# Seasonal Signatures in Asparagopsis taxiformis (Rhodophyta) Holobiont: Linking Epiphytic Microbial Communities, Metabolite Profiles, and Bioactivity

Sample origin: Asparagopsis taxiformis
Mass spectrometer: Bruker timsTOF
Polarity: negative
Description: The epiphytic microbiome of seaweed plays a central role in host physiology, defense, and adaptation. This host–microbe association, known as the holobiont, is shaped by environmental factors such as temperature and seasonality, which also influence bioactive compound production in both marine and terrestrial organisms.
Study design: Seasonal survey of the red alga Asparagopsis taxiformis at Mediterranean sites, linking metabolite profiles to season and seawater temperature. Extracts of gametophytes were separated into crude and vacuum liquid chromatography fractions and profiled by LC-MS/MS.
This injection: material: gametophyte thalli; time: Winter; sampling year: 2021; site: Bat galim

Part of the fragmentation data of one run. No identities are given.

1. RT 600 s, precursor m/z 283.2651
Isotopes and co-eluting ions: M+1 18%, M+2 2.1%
strong (>30%): 283.2645
weak (<5%): 282.2543

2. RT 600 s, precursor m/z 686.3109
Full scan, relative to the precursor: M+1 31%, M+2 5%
strong (>30%): 312.2900 313.2967 641.5754
medium (5-30%): 642.5626 642.5797

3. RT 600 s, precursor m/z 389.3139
strong (>30%): 329.2872

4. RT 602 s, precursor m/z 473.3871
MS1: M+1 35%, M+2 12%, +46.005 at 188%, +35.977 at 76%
strong (>30%): 473.3853

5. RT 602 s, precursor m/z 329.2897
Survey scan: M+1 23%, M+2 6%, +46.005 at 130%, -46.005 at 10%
strong (>30%): 283.2648 329.2881
medium (5-30%): 284.2682 311.2799 313.2585
weak (<5%): 282.2440

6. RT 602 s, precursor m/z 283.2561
strong (>30%): 265.2553

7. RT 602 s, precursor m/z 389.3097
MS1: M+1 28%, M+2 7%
strong (>30%): 126.9048 279.1489 329.2881

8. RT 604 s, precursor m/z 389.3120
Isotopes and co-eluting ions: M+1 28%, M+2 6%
strong (>30%): 329.2889

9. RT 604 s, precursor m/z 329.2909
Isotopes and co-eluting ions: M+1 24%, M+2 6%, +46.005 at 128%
strong (>30%): 283.2637 329.2877
medium (5-30%): 284.2682 311.2805 313.2573
weak (<5%): 206.2386 221.1556 282.2624

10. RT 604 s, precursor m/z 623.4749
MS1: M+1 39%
strong (>30%): 126.9054

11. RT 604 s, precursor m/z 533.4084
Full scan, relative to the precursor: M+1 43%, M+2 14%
strong (>30%): 473.3849 474.3867
medium (5-30%): 126.9050 475.3910
weak (<5%): 124.9250 312.2909

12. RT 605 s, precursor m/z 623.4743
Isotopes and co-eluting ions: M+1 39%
strong (>30%): 126.9044 293.1779 295.2624 533.3516

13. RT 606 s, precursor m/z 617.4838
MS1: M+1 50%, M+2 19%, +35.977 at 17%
strong (>30%): 283.2666 363.1848 364.1830 531.3738 532.3728 601.4466 602.4532
medium (5-30%): 284.2639 285.2708 365.1868 533.3708 603.4466 617.4850

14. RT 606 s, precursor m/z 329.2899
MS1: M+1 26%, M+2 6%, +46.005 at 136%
strong (>30%): 283.2643 329.2887
medium (5-30%): 284.2687 311.2769 312.2753 313.2561

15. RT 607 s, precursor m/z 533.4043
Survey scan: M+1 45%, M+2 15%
strong (>30%): 473.3850 474.3876
medium (5-30%): 126.9053 475.3886
weak (<5%): 329.2903

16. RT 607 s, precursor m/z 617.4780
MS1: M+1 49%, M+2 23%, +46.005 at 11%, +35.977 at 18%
strong (>30%): 363.1868 531.3719 601.4504 602.4526 617.4838
medium (5-30%): 126.9046 283.2626 284.2697 285.2717 309.2691 364.1892 365.1830 532.3740 603.4404

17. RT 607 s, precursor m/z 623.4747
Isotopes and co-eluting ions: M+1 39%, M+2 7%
strong (>30%): 126.9054 284.2625 425.1333

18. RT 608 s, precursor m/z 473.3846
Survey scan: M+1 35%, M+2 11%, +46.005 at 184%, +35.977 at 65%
strong (>30%): 473.3828
medium (5-30%): 143.0729

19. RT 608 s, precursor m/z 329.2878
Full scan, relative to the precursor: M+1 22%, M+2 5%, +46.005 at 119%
strong (>30%): 283.2649 329.2887
medium (5-30%): 284.2704 311.2785 313.2582
weak (<5%): 236.1064 283.2245 283.2881

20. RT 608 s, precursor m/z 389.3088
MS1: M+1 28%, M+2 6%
strong (>30%): 295.2689 329.2887

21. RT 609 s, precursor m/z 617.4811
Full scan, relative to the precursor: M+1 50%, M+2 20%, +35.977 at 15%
strong (>30%): 283.2632 284.2690 363.1872 364.1839 365.1814 531.3747 601.4517 602.4496
medium (5-30%): 126.9040 285.2776 532.3745 601.4887 603.4507 617.4780

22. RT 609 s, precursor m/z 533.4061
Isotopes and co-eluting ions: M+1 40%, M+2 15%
strong (>30%): 473.3852 474.3872
medium (5-30%): 126.9044 475.3813
weak (<5%): 468.2265

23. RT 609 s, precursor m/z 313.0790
strong (>30%): 255.2347

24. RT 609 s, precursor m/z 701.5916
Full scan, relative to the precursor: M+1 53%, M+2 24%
strong (>30%): 641.5715 642.5777
medium (5-30%): 126.9036 255.2306 257.2314 312.2924 313.2948 425.1186 476.2751 496.2824 516.2950 643.5791

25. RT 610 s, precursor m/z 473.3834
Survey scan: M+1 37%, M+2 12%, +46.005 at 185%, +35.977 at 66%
strong (>30%): 473.3860

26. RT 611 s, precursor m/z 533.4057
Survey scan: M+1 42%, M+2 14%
strong (>30%): 473.3855 474.3878
medium (5-30%): 126.9058 457.3474 475.3816

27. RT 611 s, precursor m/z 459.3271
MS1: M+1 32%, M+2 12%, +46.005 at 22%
strong (>30%): 459.3244

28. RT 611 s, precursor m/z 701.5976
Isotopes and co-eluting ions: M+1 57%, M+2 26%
strong (>30%): 312.2909 641.5720 642.5734
medium (5-30%): 313.2933 643.5781

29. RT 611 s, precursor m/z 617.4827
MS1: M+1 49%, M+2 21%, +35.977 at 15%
strong (>30%): 283.2629 284.2680 363.1832 531.3741 601.4504 602.4554 617.4778
medium (5-30%): 364.1882 365.1854 532.3667 533.3645 602.4224 603.4446

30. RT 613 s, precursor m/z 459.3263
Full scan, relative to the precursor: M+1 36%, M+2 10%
strong (>30%): 459.3258
medium (5-30%): 458.8002

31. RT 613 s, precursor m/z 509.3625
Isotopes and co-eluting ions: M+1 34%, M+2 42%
strong (>30%): 126.9050
medium (5-30%): 363.1834 433.2640

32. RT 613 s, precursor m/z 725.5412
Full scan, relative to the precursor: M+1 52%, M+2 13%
strong (>30%): 126.9046 281.2517 680.6151

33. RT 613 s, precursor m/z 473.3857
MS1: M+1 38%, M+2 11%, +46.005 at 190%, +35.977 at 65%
strong (>30%): 473.3838

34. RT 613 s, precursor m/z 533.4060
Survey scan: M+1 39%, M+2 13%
strong (>30%): 473.3859 474.3871
medium (5-30%): 126.9055 475.3875
weak (<5%): 439.8435 474.3032 531.3244

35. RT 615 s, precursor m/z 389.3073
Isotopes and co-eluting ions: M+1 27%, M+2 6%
strong (>30%): 329.2897

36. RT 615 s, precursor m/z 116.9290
strong (>30%): 100.9252 116.9294

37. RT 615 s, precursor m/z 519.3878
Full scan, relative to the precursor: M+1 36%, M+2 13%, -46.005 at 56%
strong (>30%): 473.3849 474.3862
medium (5-30%): 126.9047 473.3607 475.3875

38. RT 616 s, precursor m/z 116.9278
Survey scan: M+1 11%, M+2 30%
strong (>30%): 100.9259 116.9278

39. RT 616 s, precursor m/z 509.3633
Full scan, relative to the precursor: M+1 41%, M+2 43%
strong (>30%): 126.9051

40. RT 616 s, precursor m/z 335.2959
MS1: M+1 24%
strong (>30%): 335.2977

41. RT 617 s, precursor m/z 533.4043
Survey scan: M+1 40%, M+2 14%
strong (>30%): 473.3845 474.3879
medium (5-30%): 126.9043 219.0903 475.3824
weak (<5%): 220.0869 279.2358 457.3571

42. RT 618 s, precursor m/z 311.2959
strong (>30%): 311.2942
medium (5-30%): 219.9152

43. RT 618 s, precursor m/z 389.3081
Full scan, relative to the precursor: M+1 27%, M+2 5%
strong (>30%): 329.2895

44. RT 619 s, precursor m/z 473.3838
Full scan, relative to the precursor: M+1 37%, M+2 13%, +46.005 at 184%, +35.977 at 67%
strong (>30%): 473.3841
medium (5-30%): 219.0874 220.0889

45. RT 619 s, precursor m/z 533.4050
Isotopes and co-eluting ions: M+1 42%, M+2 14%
strong (>30%): 473.3849 474.3877
medium (5-30%): 126.9042 475.3831
weak (<5%): 168.1484 219.0879

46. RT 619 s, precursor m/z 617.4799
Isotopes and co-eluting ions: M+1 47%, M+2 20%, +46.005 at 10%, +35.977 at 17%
strong (>30%): 363.1860 531.3697 601.4496 602.4521 617.4855
medium (5-30%): 283.2535 283.2644 284.2661 364.1920 365.1776 532.3774 533.3814 603.4476 603.4553

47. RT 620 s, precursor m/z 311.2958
strong (>30%): 311.2945
medium (5-30%): 310.2821

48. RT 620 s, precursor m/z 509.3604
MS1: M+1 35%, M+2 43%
strong (>30%): 126.9057

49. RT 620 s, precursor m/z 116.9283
strong (>30%): 100.9259 116.9281

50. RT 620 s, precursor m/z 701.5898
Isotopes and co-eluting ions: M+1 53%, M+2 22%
strong (>30%): 641.5733 642.5754
medium (5-30%): 126.9023 283.2643 312.2894 643.5720
weak (<5%): 255.2320

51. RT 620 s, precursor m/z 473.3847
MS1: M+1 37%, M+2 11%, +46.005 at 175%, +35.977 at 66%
strong (>30%): 473.3866

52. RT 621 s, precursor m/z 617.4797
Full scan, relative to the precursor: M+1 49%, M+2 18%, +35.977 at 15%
strong (>30%): 283.2631 363.1857 531.3727 532.3750 601.4493 602.4575 617.4790
medium (5-30%): 126.9047 230.0228 284.2642 364.1901 533.3688 603.4521

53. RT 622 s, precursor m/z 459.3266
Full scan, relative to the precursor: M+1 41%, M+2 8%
strong (>30%): 459.3274
medium (5-30%): 419.3568

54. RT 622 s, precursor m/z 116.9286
strong (>30%): 116.9294

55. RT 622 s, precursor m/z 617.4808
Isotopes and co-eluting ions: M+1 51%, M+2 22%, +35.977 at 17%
strong (>30%): 363.1836 531.3751 532.3752 601.4523 602.4507 617.4810
medium (5-30%): 283.2635 285.2720 364.1892 533.3731 603.4536

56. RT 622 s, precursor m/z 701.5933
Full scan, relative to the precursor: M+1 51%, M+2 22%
strong (>30%): 641.5717 642.5765
medium (5-30%): 126.9068 312.2924 313.2905 476.2784 643.5825
weak (<5%): 156.1114 641.5279

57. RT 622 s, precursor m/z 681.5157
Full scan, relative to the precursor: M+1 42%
strong (>30%): 126.9052 312.2957 313.2964

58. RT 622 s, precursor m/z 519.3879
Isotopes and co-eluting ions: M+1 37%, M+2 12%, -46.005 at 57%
strong (>30%): 459.3231 473.3855 474.3885
medium (5-30%): 189.0981 460.3294 460.3650 475.3815

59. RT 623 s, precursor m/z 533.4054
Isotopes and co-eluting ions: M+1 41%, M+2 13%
strong (>30%): 473.3839 474.3867
medium (5-30%): 475.3829
weak (<5%): 126.9055 387.2749 473.4113 474.5303

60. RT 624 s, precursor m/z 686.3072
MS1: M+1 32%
strong (>30%): 641.5728 642.5804
medium (5-30%): 126.9039 264.9864 305.0012 312.2908 329.2923 642.5599

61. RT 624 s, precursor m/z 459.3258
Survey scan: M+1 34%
strong (>30%): 459.3255

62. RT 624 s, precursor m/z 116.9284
strong (>30%): 100.9258 116.9284

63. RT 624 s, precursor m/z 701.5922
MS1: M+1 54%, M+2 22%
strong (>30%): 312.2901 641.5734 642.5757
medium (5-30%): 313.2997 456.2683 476.2586 496.2844 643.5823
weak (<5%): 255.2327 269.2507 497.2872 516.2833 536.3687
